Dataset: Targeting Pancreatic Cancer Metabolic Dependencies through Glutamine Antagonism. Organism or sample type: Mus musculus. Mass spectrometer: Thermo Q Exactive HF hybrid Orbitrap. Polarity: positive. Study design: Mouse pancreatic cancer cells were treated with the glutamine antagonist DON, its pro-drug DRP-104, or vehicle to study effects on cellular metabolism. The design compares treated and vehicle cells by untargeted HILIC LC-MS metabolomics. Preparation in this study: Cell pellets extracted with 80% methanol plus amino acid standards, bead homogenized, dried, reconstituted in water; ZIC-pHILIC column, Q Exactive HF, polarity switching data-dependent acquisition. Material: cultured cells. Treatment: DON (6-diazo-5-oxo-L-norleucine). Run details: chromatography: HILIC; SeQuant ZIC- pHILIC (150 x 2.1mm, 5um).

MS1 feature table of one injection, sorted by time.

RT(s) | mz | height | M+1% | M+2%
531 | 86.0242 | 2.5e5 | - | -
531 | 288.2021 | 1.8e5 | 15 | -
531 | 127.0502 | 8.0e4 | - | -
531 | 342.2013 | 5.0e4 | - | -
531 | 130.0863 | 4.9e4 | - | -
531 | 339.0651 | 4.3e4 | - | -
531 | 121.9995 | 3.7e4 | - | -
533 | 487.9640 | 7.0e4 | - | -
533 | 211.3672 | 4.0e4 | - | -
534 | 258.0707 | 3.6e4 | - | -
534 | 212.0579 | 3.4e4 | - | -
536 | 75.0559 | 2.5e5 | - | -
536 | 119.0834 | 5.4e4 | - | -
536 | 96.0811 | 5.4e4 | - | -
536 | 73.0785 | 5.0e4 | - | -
537 | 78.0831 | 1.1e5 | - | -
537 | 259.0780 | 4.0e4 | - | -
538 | 118.0629 | 9.6e4 | - | -
538 | 786.1621 | 7.7e4 | - | -
538 | 211.3647 | 6.0e4 | - | -
538 | 72.0703 | 5.5e4 | - | -
538 | 204.0868 | 5.0e4 | - | -
538 | 540.1639 | 4.6e4 | - | -
538 | 240.1085 | 4.2e4 | - | -
538 | 292.1261 | 4.0e4 | - | -
538 | 348.0693 | 3.4e4 | - | -
540 | 123.0968 | 2.4e5 | - | -
540 | 121.9889 | 1.4e5 | - | -
540 | 121.9661 | 1.2e5 | - | -
540 | 487.9554 | 7.6e4 | - | -
540 | 212.8285 | 5.4e4 | - | -
540 | 206.1019 | 5.0e4 | - | -
540 | 136.0618 | 4.7e4 | - | -
540 | 115.1231 | 4.1e4 | - | -
541 | 212.1513 | 2.0e5 | - | -
541 | 76.0885 | 1.3e5 | - | -
541 | 78.0729 | 9.9e4 | - | -
541 | 139.1192 | 5.1e4 | - | -
541 | 500.2947 | 4.4e4 | - | -
541 | 121.9443 | 3.8e4 | - | -
542 | 78.0593 | 1.5e5 | - | -
542 | 118.0744 | 9.5e4 | - | -
542 | 118.1101 | 8.8e4 | - | -
542 | 72.0927 | 5.4e4 | - | -
544 | 116.0475 | 2.6e5 | - | -
544 | 78.0811 | 1.7e5 | - | -
544 | 121.9836 | 1.7e5 | - | -
544 | 748.6150 | 1.6e5 | - | -
544 | 78.0701 | 1.5e5 | - | -
544 | 117.0676 | 1.5e5 | - | -
544 | 78.0577 | 1.2e5 | - | -
544 | 116.1136 | 8.4e4 | - | -
544 | 350.1550 | 7.5e4 | - | -
544 | 212.2074 | 7.3e4 | - | -
544 | 257.1849 | 5.9e4 | - | -
544 | 211.1531 | 4.9e4 | - | -
544 | 121.9593 | 3.5e4 | - | -
545 | 121.9627 | 2.6e5 | - | -
545 | 122.0061 | 2.0e5 | - | -
545 | 270.1437 | 1.5e5 | 22 | -
545 | 763.5977 | 4.6e4 | - | -
547 | 78.0590 | 2.2e5 | - | -
547 | 589.1702 | 1.5e5 | - | -
547 | 78.0479 | 8.5e4 | - | -
547 | 78.0929 | 7.9e4 | - | -
547 | 328.0616 | 6.7e4 | - | -
547 | 83.0609 | 6.2e4 | - | -
548 | 116.0249 | 2.6e5 | - | -
548 | 113.1075 | 5.8e4 | - | -
548 | 495.1847 | 5.7e4 | - | -
548 | 163.0534 | 4.3e4 | - | -
548 | 252.1435 | 3.5e4 | - | -
549 | 130.1853 | 2.5e5 | - | -
549 | 115.7749 | 2.2e5 | - | -
549 | 116.3677 | 2.0e5 | - | -
549 | 78.0717 | 1.7e5 | - | -
549 | 333.1711 | 1.0e5 | - | -
549 | 194.0847 | 9.4e4 | - | -
549 | 228.1956 | 6.1e4 | - | -
549 | 78.0542 | 3.9e4 | - | -
551 | 122.0069 | 2.1e5 | - | -
551 | 231.1334 | 1.3e5 | - | -
551 | 78.0480 | 1.3e5 | - | -
551 | 78.0933 | 1.2e5 | - | -
551 | 371.1207 | 1.1e5 | - | -
551 | 78.0558 | 6.4e4 | - | -
551 | 78.0371 | 6.4e4 | - | -
551 | 285.0956 | 4.4e4 | - | -
551 | 417.2692 | 4.4e4 | - | -
552 | 122.0600 | 2.6e5 | - | -
552 | 116.0834 | 2.4e5 | - | -
552 | 517.1666 | 2.0e5 | 23 | -
552 | 124.0885 | 1.6e5 | - | -
552 | 116.3435 | 1.4e5 | - | -
552 | 307.0831 | 1.4e5 | - | -
552 | 116.4535 | 1.2e5 | - | -
552 | 122.0149 | 1.2e5 | - | -
552 | 221.0166 | 1.2e5 | - | -
552 | 74.0729 | 9.0e4 | - | -
552 | 78.0914 | 5.5e4 | - | -
